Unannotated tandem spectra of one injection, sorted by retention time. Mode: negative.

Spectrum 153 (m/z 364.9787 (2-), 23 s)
58.2914 → 4
59.0124 → 14
89.5521 → 5
94.9238 → 17
106.8157 → 5
112.5980 → 6
118.9682 → 100
141.0159 → 9
151.2346 → 5
200.8890 → 16
200.9551 → 7
201.0249 → 31
216.9151 → 5
255.1555 → 7
289.3884 → 5
342.5697 → 5

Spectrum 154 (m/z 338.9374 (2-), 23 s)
92.9266 → 100
116.9715 → 26
132.8335 → 4
192.3454 → 4
192.7583 → 4
198.8915 → 6

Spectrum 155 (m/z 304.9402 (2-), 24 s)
59.0124 → 100
116.9712 → 7
141.0158 → 67

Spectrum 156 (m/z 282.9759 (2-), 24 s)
58.6479 → 5
59.0124 → 72
59.0575 → 7
68.2798 → 5
70.7949 → 6
80.7824 → 6
87.3161 → 7
92.1583 → 8
92.9266 → 9
94.9237 → 24
96.3604 → 7
96.8673 → 7
107.4126 → 6
118.9682 → 100
141.0164 → 6
157.0346 → 8
201.0249 → 44
223.0279 → 51

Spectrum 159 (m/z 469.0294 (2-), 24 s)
59.0124 → 36
116.9708 → 8
141.0158 → 100
222.9360 → 13
223.0194 → 4

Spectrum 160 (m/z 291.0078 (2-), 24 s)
59.0123 → 66
63.1818 → 12
63.4229 → 12
69.4332 → 10
127.0000 → 100
141.0159 → 39
166.3151 → 11
255.6094 → 11

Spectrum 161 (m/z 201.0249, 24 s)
59.0124 → 100
94.9237 → 6
118.9681 → 12
157.0349 → 5
159.0144 → 4
201.0252 → 14

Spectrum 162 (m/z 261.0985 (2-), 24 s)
59.6046 → 5
66.3302 → 5
93.0000 → 10
117.2077 → 6
126.2255 → 6
150.9878 → 100
162.0829 → 6
187.0789 → 6
222.7722 → 6
243.0877 → 26
249.0898 → 6
261.0984 → 95
279.1108 → 7

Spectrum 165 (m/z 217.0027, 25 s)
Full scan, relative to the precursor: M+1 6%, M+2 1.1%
59.0124 → 100
174.9917 → 34
197.8501 → 5
217.0029 → 19

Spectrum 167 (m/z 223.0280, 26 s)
59.0124 → 70
74.9892 → 4
92.9998 → 4
141.0159 → 20
149.0085 → 4
223.0280 → 100

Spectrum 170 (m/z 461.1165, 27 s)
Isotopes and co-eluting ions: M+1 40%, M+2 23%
89.0414 → 95
112.8966 → 5
203.0529 → 5
221.8318 → 5
281.0159 → 26
282.9943 → 6
339.0028 → 17
355.0340 → 10
371.0656 → 100
392.8361 → 5
445.0854 → 9

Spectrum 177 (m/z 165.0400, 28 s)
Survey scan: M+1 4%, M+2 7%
74.9893 → 6
91.0206 → 4
92.9999 → 7
149.0085 → 100
165.0399 → 17

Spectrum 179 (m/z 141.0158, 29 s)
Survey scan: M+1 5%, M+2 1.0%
59.0124 → 100

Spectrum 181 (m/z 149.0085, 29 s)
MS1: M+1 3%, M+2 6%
51.0318 → 1
65.0130 → 2
65.9971 → 1
67.0282 → 1
74.9893 → 5
78.0422 → 1
92.9999 → 8
107.0601 → 2
108.0439 → 2
131.0602 → 2
149.0084 → 100

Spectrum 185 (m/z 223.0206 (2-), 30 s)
59.0124 → 100
74.9893 → 18
92.9998 → 19
141.0159 → 29
149.0087 → 13
206.9978 → 9
241.0394 → 9

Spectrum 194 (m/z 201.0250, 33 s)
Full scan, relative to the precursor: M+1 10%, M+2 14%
59.0124 → 100
157.0351 → 4
159.0143 → 6
201.0249 → 12

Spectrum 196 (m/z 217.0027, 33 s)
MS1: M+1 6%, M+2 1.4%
59.0124 → 100
174.9916 → 37
217.0032 → 16

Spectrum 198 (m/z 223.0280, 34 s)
59.0124 → 12
74.9893 → 3
93.0000 → 4
141.0160 → 3
149.0086 → 3
206.9959 → 2
223.0280 → 100

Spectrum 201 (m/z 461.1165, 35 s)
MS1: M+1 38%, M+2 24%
89.0414 → 83
264.9854 → 5
281.0158 → 32
282.9954 → 6
339.0047 → 17
355.0351 → 11
371.0659 → 100
445.0836 → 10

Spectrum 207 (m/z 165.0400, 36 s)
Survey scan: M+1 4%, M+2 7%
74.9893 → 5
91.0206 → 5
92.9999 → 8
149.0085 → 100
165.0399 → 17

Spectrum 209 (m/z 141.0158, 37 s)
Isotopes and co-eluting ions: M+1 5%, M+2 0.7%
59.0124 → 100

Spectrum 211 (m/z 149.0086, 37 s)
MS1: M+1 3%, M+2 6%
65.0130 → 6
65.9969 → 5
74.9893 → 5
89.0052 → 3
91.0289 → 4
92.9999 → 7
131.0599 → 6
149.0084 → 100

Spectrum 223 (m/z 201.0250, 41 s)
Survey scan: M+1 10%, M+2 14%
59.0124 → 100
157.0345 → 5
159.0139 → 6
201.0250 → 12

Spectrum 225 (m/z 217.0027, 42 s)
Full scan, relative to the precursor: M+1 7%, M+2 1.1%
59.0124 → 100
174.9917 → 40
217.0024 → 16

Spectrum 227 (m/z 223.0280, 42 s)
59.0124 → 3
74.9893 → 4
75.9609 → 1
92.9999 → 4
141.0158 → 2
149.0086 → 4
180.0599 → 1
206.9963 → 3
223.0280 → 100

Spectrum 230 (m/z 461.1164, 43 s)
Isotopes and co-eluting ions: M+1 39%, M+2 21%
71.8832 → 4
89.0414 → 91
97.9348 → 5
132.9626 → 5
264.9839 → 5
281.0159 → 26
282.9961 → 6
339.0030 → 11
355.0363 → 8
355.9910 → 6
371.0660 → 100
445.0811 → 8

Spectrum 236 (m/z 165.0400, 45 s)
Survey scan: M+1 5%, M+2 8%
74.9892 → 5
92.9999 → 7
149.0085 → 100
165.0397 → 16

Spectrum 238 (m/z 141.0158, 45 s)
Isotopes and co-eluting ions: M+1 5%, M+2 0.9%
59.0124 → 100

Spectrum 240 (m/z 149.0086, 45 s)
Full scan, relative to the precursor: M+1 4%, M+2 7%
65.0130 → 17
65.9972 → 10
68.0479 → 6
74.9893 → 9
91.0285 → 9
92.9999 → 11
105.0447 → 8
131.0605 → 8
141.8347 → 5
149.0086 → 100

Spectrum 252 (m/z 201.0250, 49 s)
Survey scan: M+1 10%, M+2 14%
59.0124 → 100
157.0345 → 4
159.0138 → 7
201.0248 → 13

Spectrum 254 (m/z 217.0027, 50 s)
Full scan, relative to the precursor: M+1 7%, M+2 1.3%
59.0124 → 100
174.9917 → 41
217.0019 → 15

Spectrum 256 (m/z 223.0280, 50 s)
59.0123 → 3
64.9672 → 1
74.9893 → 3
84.0297 → 1
93.0001 → 4
149.0084 → 3
159.1479 → 1
206.9969 → 2
223.0279 → 100

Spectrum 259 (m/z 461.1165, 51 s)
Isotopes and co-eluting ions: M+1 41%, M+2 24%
89.0414 → 74
129.8933 → 4
213.0755 → 4
281.0154 → 26
286.9990 → 5
339.0038 → 17
355.0341 → 6
371.0660 → 100
430.4560 → 5
445.0861 → 10

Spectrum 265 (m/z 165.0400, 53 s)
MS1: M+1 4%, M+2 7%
74.9894 → 6
91.0207 → 5
93.0000 → 7
149.0085 → 100
165.0399 → 16

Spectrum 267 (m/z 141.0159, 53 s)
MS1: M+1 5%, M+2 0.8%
59.0124 → 100

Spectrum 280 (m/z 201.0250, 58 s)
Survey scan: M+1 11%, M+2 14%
59.0124 → 100
159.0141 → 6
201.0249 → 13

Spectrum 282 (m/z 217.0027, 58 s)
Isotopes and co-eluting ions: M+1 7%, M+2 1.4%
59.0124 → 100
174.9917 → 39
217.0028 → 15

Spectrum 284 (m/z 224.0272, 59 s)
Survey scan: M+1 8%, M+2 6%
50.3883 → 3
56.5993 → 4
57.5803 → 3
63.0966 → 4
66.2853 → 4
72.4196 → 3
83.8152 → 4
86.9251 → 4
89.7195 → 4
92.9998 → 5
94.8235 → 4
151.3289 → 5
224.0285 → 100

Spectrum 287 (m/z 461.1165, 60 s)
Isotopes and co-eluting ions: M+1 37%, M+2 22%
89.0414 → 73
281.0168 → 22
282.9943 → 9
324.8959 → 4
339.0035 → 12
355.0345 → 8
371.0663 → 100
372.8732 → 4
445.0846 → 7

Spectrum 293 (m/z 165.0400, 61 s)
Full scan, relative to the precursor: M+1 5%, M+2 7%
74.9892 → 5
91.0208 → 4
93.0000 → 6
149.0085 → 100
165.0401 → 14

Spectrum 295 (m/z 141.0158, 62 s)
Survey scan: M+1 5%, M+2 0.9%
59.0124 → 100

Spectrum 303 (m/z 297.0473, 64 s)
73.0170 → 10
83.9631 → 10
105.9248 → 10
143.1250 → 11
149.0083 → 63
264.9844 → 44
281.0168 → 27
297.0476 → 100

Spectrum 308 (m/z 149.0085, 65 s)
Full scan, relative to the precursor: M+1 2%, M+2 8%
65.0131 → 15
74.9893 → 7
79.0356 → 7
91.0289 → 10
92.9994 → 7
131.0604 → 8
149.0085 → 100

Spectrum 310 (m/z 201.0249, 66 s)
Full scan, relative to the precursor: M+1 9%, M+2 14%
59.0124 → 100
157.0345 → 4
159.0138 → 6
201.0250 → 14

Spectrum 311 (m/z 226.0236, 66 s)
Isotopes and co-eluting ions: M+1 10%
53.9608 → 2
58.0213 → 1
74.9890 → 3
80.1076 → 2
92.9319 → 2
92.9999 → 3
116.8527 → 2
209.9940 → 2
226.0257 → 100

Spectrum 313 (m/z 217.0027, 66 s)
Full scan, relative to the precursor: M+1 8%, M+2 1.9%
59.0124 → 100
174.9916 → 42
217.0027 → 19

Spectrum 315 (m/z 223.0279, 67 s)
74.9893 → 5
92.9999 → 3
149.0086 → 4
206.9968 → 2
223.0280 → 100

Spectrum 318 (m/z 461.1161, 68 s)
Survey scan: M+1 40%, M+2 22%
73.0181 → 5
89.0414 → 87
186.9687 → 4
281.0162 → 29
282.9974 → 7
289.1703 → 5
294.7600 → 5
339.0026 → 17
348.8418 → 4
355.0354 → 11
355.3231 → 5
371.0657 → 100
445.0822 → 10

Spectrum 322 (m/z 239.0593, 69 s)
91.0207 → 11
223.0279 → 100

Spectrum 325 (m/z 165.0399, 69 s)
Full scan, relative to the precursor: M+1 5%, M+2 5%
74.9895 → 5
91.0207 → 5
92.9996 → 7
149.0085 → 100
165.0399 → 15

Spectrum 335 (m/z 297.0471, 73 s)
119.9202 → 9
149.0088 → 68
264.9857 → 45
281.0179 → 19
282.9930 → 11
297.0473 → 100

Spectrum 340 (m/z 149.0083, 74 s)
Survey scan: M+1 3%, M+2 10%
65.0130 → 12
65.0589 → 5
65.9971 → 8
91.0284 → 11
93.0000 → 10
100.9501 → 5
104.9109 → 6
105.0451 → 5
131.0604 → 10
149.0085 → 100

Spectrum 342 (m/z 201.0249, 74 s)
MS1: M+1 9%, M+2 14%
59.0124 → 100
157.0346 → 6
159.0138 → 6
201.0249 → 13

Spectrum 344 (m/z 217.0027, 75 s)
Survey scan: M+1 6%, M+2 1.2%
59.0124 → 100
174.9916 → 41
217.0021 → 13

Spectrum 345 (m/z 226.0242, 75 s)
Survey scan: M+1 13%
74.9890 → 3
76.9865 → 2
209.9930 → 5
226.0261 → 100

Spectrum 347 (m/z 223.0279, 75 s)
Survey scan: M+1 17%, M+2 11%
74.9893 → 5
92.9998 → 2
149.0084 → 5
206.9959 → 2
223.0279 → 100

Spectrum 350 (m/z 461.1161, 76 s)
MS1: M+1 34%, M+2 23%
89.0414 → 88
94.8687 → 4
264.9836 → 6
281.0156 → 26
282.9953 → 6
339.0030 → 18
355.0335 → 8
371.0659 → 100
371.1102 → 7
445.0856 → 12

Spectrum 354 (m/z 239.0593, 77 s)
91.0206 → 11
223.0279 → 100

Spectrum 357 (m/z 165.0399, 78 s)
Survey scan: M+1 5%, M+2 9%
74.9891 → 5
91.0207 → 4
92.9998 → 6
149.0085 → 100
165.0397 → 16

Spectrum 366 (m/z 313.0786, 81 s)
74.9895 → 10
91.0207 → 100
93.0001 → 12
200.8290 → 4
223.0273 → 5

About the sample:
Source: Homo sapiens
MS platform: Thermo Scientific Q Exactive Orbitrap
Sample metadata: clinical group: secondary progressive multiple sclerosis; material: cerebrospinal fluid; treatment: intracerebroventricular transplantation of allogeneic neural stem cells; method: lipidomics negative mode; time: run-in end (before transplantation); time group: REND
Data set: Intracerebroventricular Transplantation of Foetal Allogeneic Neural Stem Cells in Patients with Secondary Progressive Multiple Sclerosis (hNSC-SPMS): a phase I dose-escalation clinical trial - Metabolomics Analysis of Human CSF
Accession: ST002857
